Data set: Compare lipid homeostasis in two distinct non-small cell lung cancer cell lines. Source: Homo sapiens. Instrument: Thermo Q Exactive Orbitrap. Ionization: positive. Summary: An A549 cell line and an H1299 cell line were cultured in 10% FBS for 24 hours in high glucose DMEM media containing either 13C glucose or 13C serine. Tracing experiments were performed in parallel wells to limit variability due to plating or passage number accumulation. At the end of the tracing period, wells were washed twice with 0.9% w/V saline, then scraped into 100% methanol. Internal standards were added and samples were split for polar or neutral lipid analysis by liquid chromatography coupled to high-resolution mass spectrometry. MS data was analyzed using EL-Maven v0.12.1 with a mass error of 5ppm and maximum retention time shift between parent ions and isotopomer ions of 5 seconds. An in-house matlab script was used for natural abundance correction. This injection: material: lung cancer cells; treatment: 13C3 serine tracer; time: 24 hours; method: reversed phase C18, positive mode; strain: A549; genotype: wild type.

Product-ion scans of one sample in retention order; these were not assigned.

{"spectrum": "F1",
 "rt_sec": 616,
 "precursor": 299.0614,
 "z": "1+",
 "mz": [73.047, 91.057, 155.082, 211.091, 227.040, 268.996, 283.048, 285.028, 293.684, 299.062],
 "intensity": [10, 15, 5, 6, 11, 19, 53, 100, 5, 30]}

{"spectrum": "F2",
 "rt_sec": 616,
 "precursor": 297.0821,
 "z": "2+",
 "mz": [73.047, 91.057, 225.042, 265.019, 266.998, 281.050, 283.030, 299.061],
 "intensity": [2, 3, 2, 2, 3, 10, 19, 100]}

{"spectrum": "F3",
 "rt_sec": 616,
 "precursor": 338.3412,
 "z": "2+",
 "mz": [57.070, 67.054, 69.070, 71.085, 81.070, 83.085, 85.101, 95.085, 97.065, 97.101, 100.075, 109.101, 111.117, 114.091, 121.101, 135.117, 149.132, 177.164, 256.263, 303.304, 321.315, 338.340],
 "intensity": [20, 10, 27, 16, 14, 32, 9, 22, 10, 36, 11, 11, 8, 11, 13, 16, 11, 9, 61, 13, 17, 100]}

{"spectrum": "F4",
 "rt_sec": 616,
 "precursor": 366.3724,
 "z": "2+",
 "mz": [57.070, 83.085, 88.076, 89.525, 96.383, 102.091, 145.757, 185.042, 186.045, 203.052, 204.056, 220.334, 272.537, 284.294, 366.372, 382.216],
 "intensity": [1, 2, 3, 1, 1, 2, 1, 9, 10, 16, 19, 1, 1, 100, 80, 1]}

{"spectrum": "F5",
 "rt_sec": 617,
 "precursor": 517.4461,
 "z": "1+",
 "mz": [81.106, 91.999, 114.080, 136.976, 171.014, 173.085, 397.281],
 "intensity": [71, 79, 61, 64, 100, 69, 74]}

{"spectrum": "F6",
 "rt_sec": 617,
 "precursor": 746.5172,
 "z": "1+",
 "mz": [59.918, 64.893, 130.175, 183.033, 184.073, 196.892, 333.689, 746.512],
 "intensity": [14, 17, 16, 17, 20, 18, 20, 100]}

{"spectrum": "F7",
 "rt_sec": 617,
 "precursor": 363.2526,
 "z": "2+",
 "mz": [57.070, 91.992, 99.116, 104.992, 149.023, 167.033, 174.729, 271.215, 372.457],
 "intensity": [93, 1, 3, 2, 100, 2, 1, 1, 1]}

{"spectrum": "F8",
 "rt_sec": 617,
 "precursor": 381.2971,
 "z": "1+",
 "mz": [91.991, 97.092, 97.101, 109.101, 193.083, 261.027, 289.798, 295.005, 309.313],
 "intensity": [100, 44, 45, 64, 48, 54, 55, 48, 59]}

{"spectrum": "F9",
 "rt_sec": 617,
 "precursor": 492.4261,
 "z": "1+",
 "mz": [60.056, 153.003, 153.014, 155.019, 171.014, 221.102, 223.118, 239.113, 307.242, 389.290, 391.306, 475.398],
 "intensity": [4, 21, 3, 23, 100, 5, 8, 26, 3, 5, 19, 46]}

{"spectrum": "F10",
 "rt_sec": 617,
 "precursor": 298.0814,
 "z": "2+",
 "mz": [91.057, 226.042, 266.019, 267.998, 282.051, 283.030, 284.030, 300.062],
 "intensity": [2, 2, 1, 3, 9, 2, 16, 100]}

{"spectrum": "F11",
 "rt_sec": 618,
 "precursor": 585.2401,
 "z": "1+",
 "mz": [89.099, 96.963, 272.707, 407.742, 484.542, 485.169],
 "intensity": [70, 62, 100, 64, 83, 77]}

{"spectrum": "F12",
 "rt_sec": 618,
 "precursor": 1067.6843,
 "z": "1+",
 "mz": [91.997, 95.085, 144.065, 162.075, 244.227, 306.313, 324.324, 532.508, 550.518, 568.528, 698.252, 726.549, 1062.491],
 "intensity": [3, 3, 3, 26, 9, 14, 12, 9, 100, 23, 4, 4, 3]}

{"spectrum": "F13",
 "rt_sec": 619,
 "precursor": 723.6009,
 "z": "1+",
 "mz": [121.095, 138.097, 160.933, 184.073, 416.195, 537.777, 642.175, 713.985, 723.598],
 "intensity": [7, 7, 6, 21, 7, 7, 7, 8, 100]}

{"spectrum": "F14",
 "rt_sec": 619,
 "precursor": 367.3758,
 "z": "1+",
 "mz": [67.939, 69.070, 71.085, 83.085, 91.991, 95.085, 101.102, 203.052, 204.055, 205.057, 214.985, 248.793, 284.294, 285.297, 357.126, 367.375],
 "intensity": [3, 4, 2, 5, 4, 4, 2, 9, 3, 6, 5, 2, 27, 85, 2, 100]}

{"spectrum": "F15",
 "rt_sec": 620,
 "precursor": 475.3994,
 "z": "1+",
 "mz": [69.944, 153.003, 155.019, 171.014, 239.113, 410.755],
 "intensity": [9, 20, 17, 100, 17, 13]}

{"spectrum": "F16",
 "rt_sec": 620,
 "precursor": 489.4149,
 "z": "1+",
 "mz": [91.998, 102.949, 123.041, 124.009, 169.034, 234.986, 279.326],
 "intensity": [100, 42, 45, 43, 64, 41, 43]}

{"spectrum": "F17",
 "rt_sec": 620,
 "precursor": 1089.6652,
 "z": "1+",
 "mz": [88.121, 179.922, 364.119, 384.125, 470.562, 522.140, 590.507, 766.535, 819.304, 928.584, 955.500, 964.385, 1089.666],
 "intensity": [17, 20, 33, 19, 18, 54, 69, 53, 20, 51, 21, 22, 100]}

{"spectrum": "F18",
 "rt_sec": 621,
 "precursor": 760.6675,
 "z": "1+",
 "mz": [60.056, 91.992, 184.073, 295.911, 311.256, 342.879, 549.478, 573.345, 697.900],
 "intensity": [100, 11, 21, 8, 13, 12, 11, 12, 12]}

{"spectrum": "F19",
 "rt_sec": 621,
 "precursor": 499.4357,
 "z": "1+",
 "mz": [52.965, 115.123, 137.008, 150.913, 153.003, 155.019, 171.014, 207.785, 221.101, 223.117, 239.112, 272.341, 363.983, 391.303, 475.397],
 "intensity": [1, 1, 2, 1, 20, 19, 100, 2, 2, 6, 19, 1, 2, 10, 9]}

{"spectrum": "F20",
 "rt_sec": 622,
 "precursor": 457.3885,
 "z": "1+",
 "mz": [51.906, 137.008, 153.003, 155.019, 171.014, 219.238, 221.101, 223.117, 226.037, 239.113, 272.794, 283.070, 285.132, 391.306],
 "intensity": [1, 4, 18, 20, 100, 2, 2, 3, 1, 6, 2, 2, 2, 5]}

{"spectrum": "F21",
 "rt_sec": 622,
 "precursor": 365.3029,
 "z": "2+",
 "mz": [57.070, 81.070, 95.085, 185.042, 203.052, 365.306],
 "intensity": [1, 1, 1, 45, 100, 3]}

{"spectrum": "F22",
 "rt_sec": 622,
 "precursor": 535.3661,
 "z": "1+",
 "mz": [173.899, 198.991, 214.985, 216.964, 230.980, 232.996, 234.974, 248.990, 275.937, 285.062],
 "intensity": [15, 12, 100, 16, 33, 37, 19, 18, 10, 11]}

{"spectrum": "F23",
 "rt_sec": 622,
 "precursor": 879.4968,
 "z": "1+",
 "mz": [67.055, 68.019, 112.119, 144.136, 286.990, 302.353, 502.477, 505.394, 610.340],
 "intensity": [8, 6, 7, 8, 100, 8, 8, 9, 9]}

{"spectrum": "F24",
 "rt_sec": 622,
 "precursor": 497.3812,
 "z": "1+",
 "mz": [231.880, 271.895, 279.060, 354.062, 398.879, 497.380],
 "intensity": [13, 16, 16, 14, 16, 100]}

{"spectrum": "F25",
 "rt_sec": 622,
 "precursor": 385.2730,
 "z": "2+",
 "mz": [55.054, 57.034, 67.054, 69.070, 79.054, 81.070, 91.054, 93.070, 95.085, 97.064, 105.070, 107.085, 119.085, 129.070, 131.085, 133.101, 145.101, 157.101, 174.470, 287.125, 324.325, 385.275],
 "intensity": [31, 17, 82, 16, 85, 58, 75, 75, 53, 22, 27, 45, 44, 16, 44, 31, 21, 18, 16, 30, 100, 25]}

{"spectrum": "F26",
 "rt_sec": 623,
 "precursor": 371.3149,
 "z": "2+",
 "mz": [52.514, 53.119, 53.406, 55.054, 57.070, 71.085, 72.110, 83.049, 91.058, 101.059, 103.527, 111.044, 129.054, 147.065, 162.105, 168.062, 208.897, 217.520, 229.200, 268.263, 302.168, 353.780],
 "intensity": [4, 4, 4, 5, 15, 28, 4, 5, 5, 47, 4, 64, 100, 40, 4, 5, 5, 5, 5, 15, 5, 5]}

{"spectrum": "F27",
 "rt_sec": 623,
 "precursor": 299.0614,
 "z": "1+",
 "mz": [55.009, 73.047, 91.057, 97.903, 109.912, 121.093, 267.016, 268.996, 283.048, 285.027, 299.060],
 "intensity": [4, 12, 9, 4, 4, 5, 6, 13, 37, 100, 17]}

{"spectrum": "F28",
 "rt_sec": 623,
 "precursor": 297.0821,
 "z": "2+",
 "mz": [73.047, 91.057, 225.042, 265.019, 266.998, 281.050, 283.030, 299.061],
 "intensity": [2, 3, 3, 2, 4, 11, 20, 100]}

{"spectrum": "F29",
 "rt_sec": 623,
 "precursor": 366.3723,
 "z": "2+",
 "mz": [55.054, 57.070, 67.599, 68.117, 78.516, 83.085, 88.075, 88.833, 90.566, 91.998, 94.157, 138.054, 147.498, 152.450, 166.313, 185.042, 186.045, 186.076, 203.052, 204.056, 284.294, 366.372],
 "intensity": [3, 2, 2, 2, 2, 5, 2, 2, 2, 3, 2, 3, 3, 3, 2, 19, 17, 3, 34, 38, 100, 86]}

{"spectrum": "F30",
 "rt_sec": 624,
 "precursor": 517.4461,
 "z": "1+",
 "mz": [57.999, 171.013, 505.473],
 "intensity": [38, 100, 59]}

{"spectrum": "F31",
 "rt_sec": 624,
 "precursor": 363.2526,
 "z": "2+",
 "mz": [56.172, 57.070, 66.875, 95.085, 99.117, 104.992, 107.373, 144.135, 149.023, 154.824, 167.034, 239.246, 274.076, 348.240],
 "intensity": [1, 95, 1, 1, 2, 4, 1, 1, 100, 1, 3, 1, 1, 1]}

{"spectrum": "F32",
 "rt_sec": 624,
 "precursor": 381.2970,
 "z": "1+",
 "mz": [57.070, 65.036, 91.992, 100.992, 229.000, 244.996],
 "intensity": [45, 47, 100, 48, 58, 66]}

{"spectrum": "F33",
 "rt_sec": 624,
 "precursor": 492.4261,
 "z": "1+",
 "mz": [102.956, 137.008, 153.003, 155.019, 171.014, 179.986, 223.117, 239.113, 391.305, 475.399],
 "intensity": [2, 4, 19, 22, 100, 2, 7, 28, 19, 37]}

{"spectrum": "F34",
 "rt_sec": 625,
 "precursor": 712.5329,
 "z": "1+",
 "mz": [66.022, 121.124, 137.901, 357.129, 599.209, 712.529],
 "intensity": [6, 7, 8, 9, 9, 100]}

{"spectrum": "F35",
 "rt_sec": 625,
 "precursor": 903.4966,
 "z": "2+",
 "mz": [69.738, 71.236, 104.509, 104.893, 115.776, 121.333, 134.199, 216.566, 233.690, 256.997, 268.980, 286.989, 349.835, 414.183, 437.199, 485.202, 765.100, 903.488],
 "intensity": [2, 2, 2, 2, 2, 2, 2, 2, 2, 2, 4, 100, 2, 2, 3, 4, 2, 7]}

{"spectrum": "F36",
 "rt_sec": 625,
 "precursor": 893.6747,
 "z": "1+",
 "mz": [67.054, 89.117, 101.911, 197.027, 251.745, 252.268, 264.268, 272.771, 282.278, 332.732, 356.183, 429.660, 551.557, 558.448],
 "intensity": [2, 2, 2, 2, 2, 14, 100, 2, 13, 3, 2, 2, 9, 3]}

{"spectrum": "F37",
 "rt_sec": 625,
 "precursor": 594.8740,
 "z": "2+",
 "mz": [91.998, 163.096, 252.267, 264.268, 265.272, 272.624, 282.279, 287.313, 314.084, 315.088, 347.094, 365.104, 366.107, 371.643, 506.185, 612.206, 638.190, 638.854, 656.199, 657.204, 1030.184, 1085.175],
 "intensity": [3, 2, 3, 100, 8, 2, 8, 5, 23, 2, 16, 34, 2, 2, 2, 4, 8, 2, 16, 2, 2, 2]}

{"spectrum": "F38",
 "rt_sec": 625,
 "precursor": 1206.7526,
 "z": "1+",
 "mz": [216.760, 267.734, 286.989, 347.096, 355.952, 463.480, 483.297, 559.966, 578.678, 753.609, 915.655, 1162.121, 1162.741, 1188.711, 1206.739],
 "intensity": [2, 1, 2, 2, 2, 1, 2, 2, 2, 8, 100, 2, 4, 2, 5]}

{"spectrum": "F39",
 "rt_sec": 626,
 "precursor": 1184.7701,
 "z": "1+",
 "mz": [82.065, 95.085, 107.086, 131.969, 167.034, 196.060, 196.125, 197.045, 252.268, 264.268, 274.092, 282.278, 287.314, 292.103, 505.262, 533.549, 535.558, 551.557, 717.341],
 "intensity": [1, 1, 1, 1, 2, 1, 1, 1, 8, 100, 5, 9, 1, 2, 2, 3, 1, 10, 2]}

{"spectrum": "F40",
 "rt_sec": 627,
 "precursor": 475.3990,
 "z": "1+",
 "mz": [91.992, 100.912, 153.003, 155.019, 171.014, 308.158, 357.146],
 "intensity": [17, 9, 24, 19, 100, 10, 11]}

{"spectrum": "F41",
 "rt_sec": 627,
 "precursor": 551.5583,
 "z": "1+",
 "mz": [81.942, 82.065, 121.101, 203.191, 252.266, 264.268, 282.279, 411.959, 430.283, 484.375],
 "intensity": [2, 2, 2, 2, 10, 100, 15, 2, 3, 3]}

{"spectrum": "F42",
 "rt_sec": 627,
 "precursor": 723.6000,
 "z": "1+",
 "mz": [137.123, 451.189, 697.644, 723.599],
 "intensity": [6, 7, 6, 100]}

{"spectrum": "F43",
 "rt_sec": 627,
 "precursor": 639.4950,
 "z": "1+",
 "mz": [153.040, 169.034, 185.029, 405.319, 436.797, 440.736, 601.036, 639.492],
 "intensity": [18, 16, 27, 23, 16, 13, 15, 100]}

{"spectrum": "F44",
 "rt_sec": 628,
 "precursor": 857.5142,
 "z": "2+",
 "mz": [68.122, 71.345, 72.328, 81.070, 83.086, 89.132, 95.085, 98.956, 121.101, 154.849, 203.052, 265.006, 283.018, 319.504, 441.603, 452.406, 472.839, 575.501, 597.489, 893.252],
 "intensity": [3, 3, 3, 5, 5, 5, 6, 3, 4, 4, 4, 5, 100, 4, 4, 4, 4, 11, 4, 5]}

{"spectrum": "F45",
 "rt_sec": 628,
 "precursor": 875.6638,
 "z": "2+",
 "mz": [65.050, 73.821, 85.028, 85.324, 101.628, 103.040, 177.700, 215.690, 252.268, 264.268, 271.123, 282.281, 313.432, 527.722, 535.559, 551.552],
 "intensity": [5, 6, 7, 5, 5, 6, 7, 6, 16, 100, 6, 7, 5, 6, 7, 8]}

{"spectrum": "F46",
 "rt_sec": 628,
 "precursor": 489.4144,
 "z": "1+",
 "mz": [98.064, 104.866, 185.029, 249.778, 355.235, 373.169, 391.047, 419.982],
 "intensity": [84, 80, 99, 86, 100, 93, 86, 92]}

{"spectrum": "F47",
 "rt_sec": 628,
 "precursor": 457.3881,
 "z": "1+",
 "mz": [84.947, 93.955, 110.096, 117.036, 137.008, 153.003, 155.019, 171.014, 221.102, 223.117, 239.112, 286.318, 313.719, 384.858, 391.304, 426.920],
 "intensity": [1, 1, 1, 1, 3, 21, 22, 100, 2, 2, 8, 1, 2, 1, 3, 1]}

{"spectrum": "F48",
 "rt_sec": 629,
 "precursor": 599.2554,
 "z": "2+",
 "mz": [55.054, 57.070, 67.054, 69.070, 71.085, 79.054, 81.070, 83.085, 85.101, 91.054, 93.070, 95.085, 97.101, 105.069, 107.085, 109.101, 119.085, 121.101, 123.116, 133.101, 203.179, 313.273],
 "intensity": [17, 74, 47, 26, 56, 32, 57, 36, 52, 57, 28, 92, 15, 35, 20, 37, 41, 14, 14, 27, 14, 100]}

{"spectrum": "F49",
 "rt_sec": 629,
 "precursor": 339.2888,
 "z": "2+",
 "mz": [55.054, 57.034, 57.070, 67.054, 69.070, 71.085, 81.070, 83.085, 85.101, 93.069, 95.085, 97.065, 97.101, 107.085, 109.101, 111.080, 111.117, 121.101, 135.116, 163.147, 257.267, 339.289],
 "intensity": [21, 16, 34, 17, 71, 25, 32, 57, 19, 15, 46, 11, 33, 14, 28, 14, 13, 25, 25, 12, 20, 100]}

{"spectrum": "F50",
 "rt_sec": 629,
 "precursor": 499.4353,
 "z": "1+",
 "mz": [127.076, 137.008, 153.003, 155.019, 156.997, 171.014, 221.102, 223.118, 239.112, 311.782, 379.252, 380.117, 389.288, 391.305, 469.207, 475.398],
 "intensity": [1, 4, 22, 18, 1, 100, 2, 6, 16, 1, 1, 2, 1, 10, 1, 8]}

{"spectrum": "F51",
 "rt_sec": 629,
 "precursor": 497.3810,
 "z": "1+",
 "mz": [51.171, 53.613, 56.739, 63.249, 75.167, 83.125, 93.493, 171.408, 174.483, 266.514, 266.547, 497.381],
 "intensity": [9, 13, 10, 12, 12, 19, 12, 14, 15, 15, 16, 100]}

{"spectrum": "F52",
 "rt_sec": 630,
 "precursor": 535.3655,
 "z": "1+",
 "mz": [96.871, 198.991, 200.971, 214.985, 216.965, 230.980, 232.996, 234.976, 248.991, 250.971, 260.003, 267.049, 304.171, 371.273, 483.294],
 "intensity": [7, 9, 17, 100, 20, 39, 33, 16, 37, 10, 8, 9, 9, 9, 9]}

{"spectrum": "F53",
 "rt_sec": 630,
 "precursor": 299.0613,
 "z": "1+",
 "mz": [80.045, 91.057, 93.128, 214.149, 224.195, 227.040, 267.018, 268.997, 283.048, 284.029, 285.028, 299.062],
 "intensity": [5, 12, 6, 6, 5, 12, 9, 14, 52, 7, 100, 44]}

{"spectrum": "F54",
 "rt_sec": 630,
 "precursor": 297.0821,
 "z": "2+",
 "mz": [73.047, 91.057, 225.042, 265.019, 266.999, 281.050, 283.030, 299.061],
 "intensity": [2, 3, 3, 2, 4, 11, 19, 100]}

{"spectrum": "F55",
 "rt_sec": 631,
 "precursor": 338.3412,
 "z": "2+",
 "mz": [55.054, 57.070, 69.070, 71.085, 81.070, 83.085, 85.101, 95.086, 97.101, 100.075, 109.101, 111.116, 121.101, 123.117, 135.116, 149.132, 256.263, 287.855, 303.303, 306.496, 321.315, 338.341],
 "intensity": [15, 26, 23, 19, 21, 30, 13, 12, 35, 10, 9, 15, 12, 12, 13, 11, 85, 8, 10, 9, 12, 100]}

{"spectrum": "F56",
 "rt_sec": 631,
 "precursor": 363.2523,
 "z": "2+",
 "mz": [57.070, 63.615, 72.756, 86.318, 99.117, 104.992, 117.136, 121.101, 149.023, 167.033, 255.917, 337.929],
 "intensity": [97, 1, 1, 1, 3, 2, 1, 1, 100, 2, 1, 1]}

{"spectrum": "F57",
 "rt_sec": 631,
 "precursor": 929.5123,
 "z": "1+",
 "mz": [124.937, 268.980, 286.990, 305.000, 463.217, 485.204, 731.776, 857.123, 891.621, 929.512],
 "intensity": [1, 4, 100, 5, 4, 4, 2, 2, 2, 7]}

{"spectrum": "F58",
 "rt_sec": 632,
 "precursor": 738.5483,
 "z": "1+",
 "mz": [57.070, 67.969, 81.070, 184.073, 296.206, 448.859, 512.355, 550.483, 585.926, 617.187, 738.547],
 "intensity": [3, 3, 4, 5, 4, 4, 4, 10, 4, 3, 100]}

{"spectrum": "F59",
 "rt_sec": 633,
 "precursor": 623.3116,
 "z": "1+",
 "mz": [57.070, 63.971, 64.898, 67.054, 71.085, 81.070, 85.101, 95.085, 97.101, 109.101, 123.116, 229.856, 322.013],
 "intensity": [67, 28, 29, 38, 100, 76, 58, 57, 45, 50, 41, 33, 43]}

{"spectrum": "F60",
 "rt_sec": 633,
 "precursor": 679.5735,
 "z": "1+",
 "mz": [77.939, 91.998, 365.271, 378.384, 385.816, 459.267, 567.527, 679.573],
 "intensity": [2, 2, 2, 2, 2, 2, 2, 100]}

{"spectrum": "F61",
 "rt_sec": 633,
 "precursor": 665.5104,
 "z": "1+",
 "mz": [65.032, 100.112, 103.936, 105.070, 117.139, 143.128, 184.073, 215.132, 372.745, 381.385, 383.396, 431.298, 647.638, 665.505],
 "intensity": [8, 12, 10, 13, 11, 10, 12, 12, 11, 25, 12, 11, 12, 100]}

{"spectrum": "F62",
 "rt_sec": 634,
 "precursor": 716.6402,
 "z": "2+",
 "mz": [51.565, 59.061, 60.056, 63.149, 69.070, 73.788, 77.484, 79.000, 93.166, 95.085, 147.603, 184.073, 185.890, 244.227, 292.299, 310.309, 326.342, 427.402, 518.493, 531.541, 536.502, 554.506],
 "intensity": [2, 6, 100, 2, 3, 2, 2, 2, 2, 3, 2, 4, 2, 5, 16, 21, 2, 3, 6, 3, 39, 3]}

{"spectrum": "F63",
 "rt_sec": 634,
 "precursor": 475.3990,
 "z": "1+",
 "mz": [123.042, 153.002, 155.019, 171.013, 239.112, 251.044, 252.877, 307.109, 363.171],
 "intensity": [12, 12, 24, 100, 13, 9, 9, 16, 20]}
